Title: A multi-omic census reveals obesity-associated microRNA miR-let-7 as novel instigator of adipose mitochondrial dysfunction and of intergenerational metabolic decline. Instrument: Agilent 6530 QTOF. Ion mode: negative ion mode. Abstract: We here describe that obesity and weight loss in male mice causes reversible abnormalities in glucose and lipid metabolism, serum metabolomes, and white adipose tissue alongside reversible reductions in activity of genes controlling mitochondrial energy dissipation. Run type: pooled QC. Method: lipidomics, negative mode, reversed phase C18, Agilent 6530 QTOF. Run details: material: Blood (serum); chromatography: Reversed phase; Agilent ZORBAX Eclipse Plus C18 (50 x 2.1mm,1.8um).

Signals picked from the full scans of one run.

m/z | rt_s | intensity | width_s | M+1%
449.149 | 309 | 1.6e3 | 24 | -
283.027 | 309 | 1.3e3 | 6 | -
671.463 | 309 | 1.2e3 | 4 | -
830.573 | 309 | 1.5e3 | 8 | 69
221.011 | 309 | 1.1e3 | 4 | -
902.589 | 309 | 1.4e3 | 11 | -
176.055 | 310 | 1.4e3 | 20 | -
232.976 | 310 | 1.2e3 | 16 | -
236.971 | 311 | 2.0e3 | 14 | -
728.556 | 311 | 1.2e3 | 8 | -
337.233 | 311 | 3.2e3 | 69 | -
778.540 | 311 | 2.1e3 | 9 | 53
217.122 | 311 | 1.7e3 | 3 | -
1670.138 | 311 | 1.6e3 | 5 | 111
700.571 | 311 | 1.5e3 | 6 | 47
878.581 | 311 | 1.1e3 | 4 | 76
850.560 | 312 | 3.2e3 | 7 | 60
854.575 | 312 | 1.1e3 | 4 | -
294.178 | 313 | 1.5e3 | 59 | -
135.029 | 313 | 1.9e3 | 13 | -
872.594 | 313 | 1.7e3 | 14 | -
156.027 | 313 | 1.3e3 | 12 | -
288.013 | 314 | 1.4e3 | 6 | -
1022.565 | 314 | 1.2e3 | 9 | -
998.565 | 314 | 2.5e3 | 7 | 64
171.134 | 315 | 1.5e3 | 6 | -
1028.581 | 315 | 1.5e3 | 10 | 57
1004.582 | 315 | 3.1e3 | 6 | 54
421.327 | 315 | 2.0e3 | 13 | -
200.053 | 315 | 1.1e3 | 13 | -
101.000 | 315 | 1.1e3 | 3 | -
1625.150 | 317 | 2.2e3 | 12 | -
197.050 | 317 | 1.6e3 | 3 | -
269.088 | 317 | 1.5e3 | 5 | -
725.557 | 317 | 1.2e3 | 5 | 51
309.181 | 317 | 1.3e3 | 6 | -
594.507 | 318 | 2.2e3 | 7 | 46
744.591 | 318 | 1.8e3 | 7 | -
655.527 | 319 | 3.0e3 | 7 | 46
1626.164 | 319 | 1.5e3 | 20 | -
